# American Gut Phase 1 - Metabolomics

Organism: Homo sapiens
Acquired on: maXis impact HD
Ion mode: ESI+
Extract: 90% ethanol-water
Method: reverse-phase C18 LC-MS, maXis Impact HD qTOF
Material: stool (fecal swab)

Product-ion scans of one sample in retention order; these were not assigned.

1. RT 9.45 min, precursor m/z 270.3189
1) 80.9506 / 49
2) 85.0989 / 53
3) 109.0953 / 43
4) 145.8838 / 51
5) 149.0711 / 49
6) 165.0752 / 51
7) 185.8817 / 47
8) 225.1110 / 38
9) 225.2346 / 100
10) 230.1294 / 85
11) 230.2524 / 53
12) 241.1248 / 68
13) 244.1303 / 55

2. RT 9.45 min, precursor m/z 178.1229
1) 96.0442 / 6
2) 119.0476 / 6
3) 122.0619 / 6
4) 132.9578 / 4
5) 135.0909 / 8
6) 136.0813 / 6
7) 178.1198 / 100

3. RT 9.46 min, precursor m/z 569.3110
1) 121.0994 / 2
2) 175.0332 / 2
3) 232.0637 / 2
4) 281.2974 / 2
5) 282.2768 / 2
6) 283.1967 / 2
7) 283.2657 / 3
8) 284.2896 / 2
9) 310.3122 / 7
10) 311.3154 / 4
11) 323.0176 / 3
12) 446.4926 / 2
13) 527.3925 / 2
14) 551.6973 / 2
15) 566.3781 / 3
16) 566.5665 / 14
17) 567.5789 / 7
18) 569.3157 / 100

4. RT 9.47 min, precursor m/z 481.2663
1) 82.9458 / 1
2) 98.9841 / 1
3) 124.9362 / 1
4) 148.0462 / 1
5) 174.9861 / 1
6) 204.1277 / 1
7) 207.0235 / 1
8) 211.0436 / 1
9) 227.9458 / 1
10) 254.2835 / 1
11) 283.1557 / 1
12) 312.1301 / 1
13) 346.7970 / 1
14) 367.1780 / 1
15) 413.4143 / 1
16) 479.2194 / 1
17) 479.3190 / 11
18) 481.2625 / 100

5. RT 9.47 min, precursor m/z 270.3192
1) 85.0983 / 28
2) 98.0579 / 31
3) 101.0718 / 35
4) 122.0846 / 29
5) 148.0826 / 32
6) 175.1088 / 32
7) 182.9428 / 26
8) 184.0840 / 39
9) 200.1152 / 46
10) 213.0353 / 29
11) 229.0913 / 54
12) 229.1248 / 28
13) 230.1381 / 100
14) 231.1194 / 26
15) 239.8423 / 28
16) 241.0965 / 32
17) 256.1173 / 28
18) 268.2617 / 50

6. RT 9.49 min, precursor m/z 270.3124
1) 108.0462 / 8
2) 146.0651 / 6
3) 152.1070 / 5
4) 200.0768 / 5
5) 211.0443 / 7
6) 214.0668 / 4
7) 230.1422 / 10
8) 233.0195 / 3
9) 270.3145 / 100

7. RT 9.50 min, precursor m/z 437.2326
1) 98.9836 / 45
2) 116.9933 / 2
3) 267.1815 / 2
4) 437.2348 / 100

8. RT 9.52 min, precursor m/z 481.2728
1) 121.1005 / 6
2) 124.9374 / 9
3) 142.9446 / 5
4) 145.0874 / 4
5) 147.0137 / 5
6) 151.0135 / 4
7) 168.0329 / 4
8) 178.1164 / 4
9) 227.1690 / 4
10) 229.2354 / 4
11) 229.8126 / 6
12) 254.0938 / 6
13) 275.0499 / 6
14) 282.1316 / 5
15) 311.1296 / 4
16) 479.2182 / 5
17) 479.2662 / 14
18) 479.3226 / 100

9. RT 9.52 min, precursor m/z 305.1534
1) 83.0847 / 9
2) 91.0532 / 7
3) 137.0964 / 6
4) 168.0301 / 10
5) 190.0200 / 6
6) 260.2339 / 6
7) 285.0295 / 5
8) 303.1101 / 9
9) 303.1558 / 8
10) 305.1542 / 100

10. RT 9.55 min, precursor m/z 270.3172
1) 97.0281 / 3
2) 103.0810 / 4
3) 135.0021 / 3
4) 161.1089 / 3
5) 171.9560 / 3
6) 186.0947 / 2
7) 200.8594 / 3
8) 211.1000 / 2
9) 221.0941 / 3
10) 229.1307 / 2
11) 230.1319 / 2
12) 254.2430 / 5
13) 256.1020 / 2
14) 268.0407 / 3
15) 268.1786 / 4
16) 270.3135 / 100

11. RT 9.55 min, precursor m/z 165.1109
1) 83.0614 / 4
2) 84.0440 / 4
3) 95.0610 / 4
4) 124.0853 / 100
5) 126.0668 / 4
6) 148.0858 / 12
7) 149.0827 / 4
8) 165.1113 / 57

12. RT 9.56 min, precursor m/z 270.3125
1) 85.1011 / 10
2) 99.1138 / 5
3) 113.1292 / 5
4) 127.0699 / 6
5) 148.0856 / 5
6) 156.0156 / 5
7) 183.0833 / 4
8) 186.0930 / 4
9) 187.0795 / 4
10) 210.0749 / 3
11) 211.0992 / 7
12) 225.0985 / 4
13) 228.1162 / 3
14) 230.1364 / 5
15) 270.3134 / 100

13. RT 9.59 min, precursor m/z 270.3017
1) 85.0987 / 43
2) 87.1176 / 100
3) 101.0687 / 35
4) 111.0586 / 33
5) 133.9814 / 35
6) 138.0883 / 33
7) 148.0859 / 39
8) 184.0807 / 28
9) 201.9951 / 28
10) 211.1074 / 56
11) 225.1093 / 65
12) 229.0344 / 36
13) 230.1416 / 28
14) 231.1156 / 29

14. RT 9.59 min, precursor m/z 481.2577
1) 90.9792 / 1
2) 107.9649 / 1
3) 112.0943 / 1
4) 124.9388 / 1
5) 166.9881 / 1
6) 227.1970 / 1
7) 270.0751 / 1
8) 311.1289 / 1
9) 349.1827 / 1
10) 419.2383 / 1
11) 438.2750 / 1
12) 449.9979 / 1
13) 472.8831 / 1
14) 479.1591 / 1
15) 479.2066 / 2
16) 479.2583 / 1
17) 479.3281 / 12
18) 481.2616 / 100

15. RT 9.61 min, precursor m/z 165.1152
1) 82.0642 / 4
2) 83.0590 / 4
3) 124.0172 / 4
4) 124.0857 / 100
5) 125.0769 / 9
6) 137.0878 / 7
7) 148.0865 / 19
8) 165.1123 / 52

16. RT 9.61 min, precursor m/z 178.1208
1) 84.0557 / 9
2) 91.0504 / 5
3) 107.0592 / 7
4) 116.0633 / 6
5) 119.0479 / 15
6) 136.0872 / 6
7) 137.1066 / 5
8) 151.0772 / 7
9) 178.1220 / 100

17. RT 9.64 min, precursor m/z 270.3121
1) 85.1031 / 56
2) 113.1179 / 60
3) 150.0673 / 32
4) 158.1537 / 34
5) 188.1064 / 40
6) 189.1125 / 40
7) 226.2501 / 53
8) 230.1117 / 35
9) 230.1355 / 100
10) 242.1210 / 34

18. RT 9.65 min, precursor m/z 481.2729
1) 98.9822 / 5
2) 132.8410 / 9
3) 140.0667 / 6
4) 148.9326 / 5
5) 158.9628 / 5
6) 168.0366 / 6
7) 226.2133 / 6
8) 239.1460 / 6
9) 249.2105 / 7
10) 341.0383 / 5
11) 349.1803 / 5
12) 353.1606 / 7
13) 396.1898 / 5
14) 408.2671 / 5
15) 434.8773 / 8
16) 479.2074 / 8
17) 479.3212 / 100
18) 479.6740 / 5

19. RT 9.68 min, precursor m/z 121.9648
1) 81.0664 / 18
2) 82.0630 / 11
3) 121.9636 / 100

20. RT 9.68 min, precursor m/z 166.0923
1) 84.0452 / 6
2) 107.0590 / 3
3) 124.0863 / 100
4) 125.0692 / 20
5) 148.0816 / 4
6) 149.0860 / 3

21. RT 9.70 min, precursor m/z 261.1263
1) 90.9751 / 8
2) 101.0715 / 3
3) 160.0912 / 6
4) 177.1201 / 4
5) 203.0720 / 4
6) 221.1390 / 3
7) 258.9673 / 5
8) 261.1300 / 100

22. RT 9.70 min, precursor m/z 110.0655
1) 83.0548 / 100

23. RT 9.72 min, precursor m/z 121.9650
1) 103.9532 / 33
2) 121.9647 / 100

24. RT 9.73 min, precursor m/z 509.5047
1) 80.9467 / 9
2) 111.0924 / 13
3) 171.0483 / 9
4) 196.0505 / 11
5) 226.2191 / 12
6) 254.2426 / 53
7) 255.2523 / 23
8) 282.2789 / 100
9) 283.1751 / 16
10) 283.2827 / 13
11) 299.3054 / 18
12) 304.1684 / 10
13) 310.3328 / 12
14) 437.2367 / 10
15) 467.3532 / 9
16) 492.4773 / 11
17) 507.3235 / 24
18) 509.5076 / 79

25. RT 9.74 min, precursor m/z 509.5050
1) 104.0045 / 9
2) 159.0219 / 9
3) 226.2199 / 12
4) 243.2463 / 18
5) 253.2594 / 11
6) 254.2480 / 62
7) 255.1337 / 8
8) 255.2481 / 37
9) 271.2769 / 28
10) 281.3026 / 15
11) 282.2805 / 79
12) 283.2819 / 19
13) 299.3014 / 15
14) 314.0274 / 9
15) 323.0888 / 9
16) 449.2285 / 9
17) 507.3434 / 11
18) 509.5069 / 100

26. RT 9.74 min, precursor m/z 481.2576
1) 80.9457 / 1
2) 108.9454 / 1
3) 124.9356 / 2
4) 144.0762 / 1
5) 175.1349 / 1
6) 243.2970 / 1
7) 296.8505 / 1
8) 311.1388 / 1
9) 342.7988 / 1
10) 343.2163 / 1
11) 386.2472 / 1
12) 401.1731 / 1
13) 419.4522 / 1
14) 462.2879 / 1
15) 477.4954 / 1
16) 479.2449 / 1
17) 479.3230 / 13
18) 481.2616 / 100

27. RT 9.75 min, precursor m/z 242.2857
1) 85.1034 / 12
2) 99.1137 / 3
3) 141.0664 / 3
4) 172.9851 / 4
5) 174.9424 / 4
6) 184.8858 / 2
7) 202.0964 / 3
8) 242.2841 / 100

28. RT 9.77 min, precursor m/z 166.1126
1) 82.0227 / 3
2) 84.0429 / 8
3) 124.0853 / 100
4) 125.0729 / 17
5) 148.0862 / 4

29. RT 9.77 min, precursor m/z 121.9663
1) 83.0572 / 13
2) 121.9654 / 100

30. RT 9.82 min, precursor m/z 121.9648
1) 83.0588 / 18
2) 121.9629 / 100

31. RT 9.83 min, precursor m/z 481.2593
1) 87.9802 / 1
2) 124.9339 / 1
3) 146.1046 / 1
4) 148.9426 / 1
5) 163.9851 / 1
6) 165.0641 / 1
7) 185.8864 / 1
8) 221.0918 / 1
9) 226.9508 / 1
10) 266.8578 / 1
11) 277.1346 / 1
12) 375.2046 / 1
13) 393.2327 / 1
14) 394.1172 / 1
15) 417.8814 / 1
16) 479.3212 / 10
17) 479.5343 / 1
18) 481.2623 / 100

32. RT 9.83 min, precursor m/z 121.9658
1) 95.0882 / 15
2) 121.9645 / 100

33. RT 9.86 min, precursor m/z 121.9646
1) 108.0666 / 16
2) 121.9631 / 100

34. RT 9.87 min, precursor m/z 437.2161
1) 98.9832 / 100
2) 100.9631 / 4
3) 116.9965 / 6
4) 135.1083 / 3
5) 158.9634 / 8
6) 184.8847 / 6
7) 216.9254 / 7
8) 230.9818 / 4
9) 233.0297 / 5
10) 239.1511 / 4
11) 245.0952 / 4
12) 267.1219 / 4
13) 267.1673 / 5
14) 269.0133 / 4
15) 300.9798 / 4
16) 319.1592 / 5
17) 379.2095 / 4
18) 435.3526 / 6

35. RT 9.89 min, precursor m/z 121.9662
1) 80.0482 / 17
2) 95.0636 / 20
3) 103.9656 / 9
4) 121.9636 / 100

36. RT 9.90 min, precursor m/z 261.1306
1) 90.9769 / 14
2) 136.0558 / 3
3) 167.0970 / 5
4) 191.8947 / 3
5) 203.1469 / 3
6) 220.1241 / 3
7) 259.1179 / 3
8) 261.1315 / 100

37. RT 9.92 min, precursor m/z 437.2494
1) 87.9765 / 7
2) 98.9830 / 100
3) 116.9954 / 14
4) 162.1976 / 7
5) 162.9958 / 15
6) 184.8857 / 6
7) 239.1479 / 7
8) 259.1998 / 6
9) 267.1698 / 11
10) 270.9763 / 7
11) 278.9664 / 7
12) 298.9731 / 9
13) 301.0115 / 10
14) 323.8194 / 6
15) 371.8229 / 6
16) 373.7924 / 9
17) 435.0274 / 6
18) 435.2037 / 18

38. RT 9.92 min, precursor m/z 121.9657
1) 121.0752 / 60
2) 121.9642 / 100
3) 122.0670 / 41
4) 122.0968 / 20

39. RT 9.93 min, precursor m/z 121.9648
1) 121.0724 / 15
2) 121.9656 / 100
3) 122.0643 / 44
4) 122.0950 / 47

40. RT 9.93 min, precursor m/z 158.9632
1) 90.9760 / 100
2) 121.9621 / 5

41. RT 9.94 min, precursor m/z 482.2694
1) 90.9799 / 5
2) 117.0910 / 4
3) 135.0997 / 4
4) 170.0285 / 9
5) 175.1008 / 5
6) 235.1322 / 4
7) 399.1073 / 4
8) 409.1871 / 4
9) 416.9908 / 7
10) 419.5111 / 5
11) 462.8838 / 6
12) 479.3216 / 44
13) 479.5221 / 5
14) 480.2656 / 5
15) 480.3248 / 7
16) 480.5378 / 8
17) 480.7054 / 5
18) 482.2651 / 100

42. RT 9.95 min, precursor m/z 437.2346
1) 98.9832 / 14
2) 135.0795 / 1
3) 152.0104 / 1
4) 190.0213 / 1
5) 230.9862 / 1
6) 233.0306 / 1
7) 298.9718 / 1
8) 312.9734 / 1
9) 333.9396 / 1
10) 354.9874 / 1
11) 434.2898 / 1
12) 435.1756 / 1
13) 435.2191 / 1
14) 437.2357 / 100

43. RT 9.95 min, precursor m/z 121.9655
1) 121.0812 / 9
2) 121.9653 / 100
3) 122.0563 / 13
4) 122.0701 / 26
5) 122.0975 / 41

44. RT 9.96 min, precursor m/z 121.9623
1) 79.0552 / 10
2) 105.0466 / 10
3) 106.0657 / 13
4) 121.9652 / 100

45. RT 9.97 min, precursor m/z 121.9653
1) 82.0627 / 7
2) 121.9662 / 100

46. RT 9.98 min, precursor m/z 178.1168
1) 119.0475 / 100
2) 120.0554 / 19
3) 136.0844 / 37
4) 137.0767 / 18
5) 159.0887 / 26

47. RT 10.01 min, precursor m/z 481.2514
1) 125.8592 / 6
2) 132.9816 / 6
3) 141.0742 / 6
4) 177.0550 / 7
5) 179.0599 / 5
6) 191.0243 / 5
7) 256.3014 / 4
8) 256.9942 / 5
9) 290.9468 / 6
10) 311.1367 / 9
11) 312.1450 / 5
12) 344.9257 / 4
13) 346.1742 / 5
14) 420.2474 / 5
15) 425.1929 / 5
16) 479.2444 / 6
17) 479.3269 / 100
18) 479.6870 / 5

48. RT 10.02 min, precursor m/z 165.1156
1) 83.0654 / 6
2) 123.0884 / 3
3) 124.0866 / 100
4) 125.0691 / 7
5) 125.0832 / 5
6) 148.0870 / 14
7) 165.1124 / 71

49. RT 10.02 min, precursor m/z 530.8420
1) 82.0716 / 8
2) 90.9750 / 24
3) 101.0686 / 18
4) 141.9749 / 8
5) 148.0155 / 9
6) 226.9520 / 100
7) 232.1202 / 9
8) 258.0175 / 9
9) 307.0178 / 13
10) 333.3321 / 8
11) 337.9151 / 9
12) 383.0069 / 8
13) 427.2611 / 8
14) 447.0002 / 10
15) 464.9671 / 9
16) 515.0606 / 18
17) 527.3027 / 10
18) 528.2950 / 12

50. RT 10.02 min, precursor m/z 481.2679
1) 95.0855 / 1
2) 124.9413 / 1
3) 184.0430 / 1
4) 194.9104 / 1
5) 216.0342 / 1
6) 311.1354 / 1
7) 311.8378 / 1
8) 312.0399 / 1
9) 370.7818 / 1
10) 414.9918 / 1
11) 416.9717 / 1
12) 439.2226 / 1
13) 478.2622 / 1
14) 479.0984 / 1
15) 479.3188 / 10
16) 479.5297 / 2
17) 479.7422 / 1
18) 481.2633 / 100

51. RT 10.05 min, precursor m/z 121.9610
1) 83.0588 / 100
2) 92.0564 / 72

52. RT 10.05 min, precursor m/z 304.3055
1) 91.0527 / 100
2) 105.9883 / 34
3) 130.0659 / 20
4) 147.0105 / 24
5) 168.0382 / 60
6) 190.0168 / 87
7) 212.2334 / 93
8) 287.1446 / 55
9) 288.1328 / 23
10) 302.2998 / 90

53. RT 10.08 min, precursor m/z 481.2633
1) 180.9574 / 1
2) 190.0209 / 1
3) 255.0898 / 1
4) 258.1309 / 1
5) 268.9656 / 1
6) 276.0404 / 1
7) 297.0820 / 1
8) 311.1358 / 1
9) 338.7285 / 1
10) 394.9897 / 1
11) 438.7444 / 1
12) 439.9944 / 1
13) 470.0352 / 1
14) 477.2544 / 1
15) 478.9667 / 1
16) 479.2632 / 1
17) 479.3225 / 12
18) 481.2612 / 100

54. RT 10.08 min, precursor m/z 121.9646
1) 83.0581 / 12
2) 121.9662 / 100

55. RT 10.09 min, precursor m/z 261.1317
1) 90.9732 / 3
2) 115.1055 / 5
3) 138.1101 / 6
4) 201.0023 / 2
5) 215.9955 / 4
6) 242.2661 / 3
7) 261.1306 / 100

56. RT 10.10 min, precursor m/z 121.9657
1) 95.0611 / 12
2) 121.9649 / 100

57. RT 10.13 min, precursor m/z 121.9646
1) 107.0616 / 11
2) 108.9442 / 12
3) 121.9646 / 100

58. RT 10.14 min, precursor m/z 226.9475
1) 90.9761 / 100
2) 91.9732 / 7
3) 97.1015 / 5
4) 114.0633 / 6
5) 158.9637 / 57
6) 159.9730 / 4
7) 205.0101 / 4

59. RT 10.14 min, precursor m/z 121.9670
1) 95.0573 / 10
2) 121.9659 / 100

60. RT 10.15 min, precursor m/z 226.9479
1) 90.9768 / 100
2) 91.9802 / 5
3) 107.9663 / 3
4) 158.9641 / 16
5) 160.1006 / 3
6) 226.9456 / 4

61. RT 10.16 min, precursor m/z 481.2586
1) 82.9416 / 1
2) 108.9461 / 1
3) 118.9658 / 1
4) 124.9388 / 2
5) 140.0655 / 1
6) 149.0424 / 1
7) 164.0023 / 1
8) 239.9286 / 1
9) 254.0968 / 1
10) 269.8716 / 1
11) 311.1393 / 3
12) 338.9986 / 1
13) 413.1779 / 1
14) 437.3378 / 1
15) 463.1232 / 1
16) 479.2523 / 1
17) 479.3189 / 20
18) 481.2606 / 100

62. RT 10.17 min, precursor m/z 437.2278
1) 90.9756 / 11
2) 98.9826 / 100
3) 134.0884 / 6
4) 163.0041 / 9
5) 167.0127 / 6
6) 190.0162 / 14
7) 225.9439 / 5
8) 230.9898 / 7
9) 231.0709 / 6
10) 233.0209 / 14
11) 258.0081 / 6
12) 267.1867 / 6
13) 294.9577 / 6
14) 298.9675 / 7
15) 301.1618 / 6
16) 333.1808 / 5
17) 388.8425 / 8
18) 396.9379 / 5

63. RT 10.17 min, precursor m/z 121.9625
1) 80.9373 / 10
2) 121.9635 / 100

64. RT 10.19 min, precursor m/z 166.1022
1) 81.0427 / 4
2) 83.0606 / 3
3) 108.9976 / 3
4) 124.0864 / 100
5) 125.0795 / 16
6) 137.1053 / 4
7) 148.0872 / 9
8) 149.0826 / 5

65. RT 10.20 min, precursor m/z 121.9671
1) 83.0610 / 5
2) 121.9655 / 100

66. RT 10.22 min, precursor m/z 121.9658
1) 121.0650 / 17
2) 121.9650 / 100
3) 122.0708 / 24
4) 122.0948 / 55

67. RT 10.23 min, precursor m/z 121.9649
1) 103.9561 / 8
2) 121.9632 / 100

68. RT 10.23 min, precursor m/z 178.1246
1) 91.9789 / 8
2) 119.0486 / 22
3) 120.0736 / 8
4) 135.0272 / 6
5) 178.1211 / 100

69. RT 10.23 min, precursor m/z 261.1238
1) 86.0831 / 82
2) 125.0332 / 68
3) 136.0876 / 45
4) 138.9444 / 48
5) 147.0936 / 75
6) 148.0095 / 59
7) 152.1278 / 59
8) 192.9649 / 43
9) 194.8792 / 43
10) 202.1304 / 43
11) 215.9871 / 48
12) 231.1409 / 68
13) 236.7597 / 100

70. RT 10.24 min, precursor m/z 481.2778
1) 135.0039 / 7
2) 148.9388 / 8
3) 158.9615 / 6
4) 216.9247 / 6
5) 227.2028 / 4
6) 239.0988 / 5
7) 276.0333 / 4
8) 276.9536 / 5
9) 298.0136 / 4
10) 311.1338 / 4
11) 331.9450 / 5
12) 354.9804 / 6
13) 373.1066 / 4
14) 399.7886 / 6
15) 419.2460 / 8
16) 433.2441 / 6
17) 479.3214 / 100
18) 479.5285 / 5

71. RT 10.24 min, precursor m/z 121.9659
1) 77.0419 / 21
2) 121.9648 / 100

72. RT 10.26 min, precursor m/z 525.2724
1) 90.9775 / 20
2) 184.2176 / 15
3) 190.8979 / 28
4) 190.9411 / 25
5) 200.9849 / 14
6) 218.9222 / 18
7) 226.9507 / 16
8) 233.0409 / 15
9) 256.0569 / 19
10) 288.9449 / 18
11) 292.9937 / 18
12) 294.9896 / 20
13) 349.9848 / 15
14) 457.1147 / 20
15) 499.2342 / 19
16) 522.5964 / 100
17) 523.2799 / 24
18) 523.4349 / 18

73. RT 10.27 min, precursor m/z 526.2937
1) 90.9723 / 4
2) 156.9486 / 4
3) 175.0350 / 4
4) 190.0135 / 4
5) 218.9235 / 4
6) 226.9524 / 7
7) 233.0293 / 4
8) 281.2685 / 5
9) 293.1748 / 4
10) 389.1093 / 3
11) 427.1803 / 5
12) 457.3989 / 3
13) 464.9876 / 3
14) 510.3659 / 4
15) 523.0413 / 4
16) 523.5951 / 4
17) 524.3317 / 4
18) 526.2949 / 100

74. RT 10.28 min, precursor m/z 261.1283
1) 90.9753 / 17
2) 126.0294 / 7
3) 126.0759 / 7
4) 161.1361 / 7
5) 165.0901 / 6
6) 191.0207 / 6
7) 203.1178 / 7
8) 217.1861 / 6
9) 243.1053 / 7
10) 261.1312 / 100
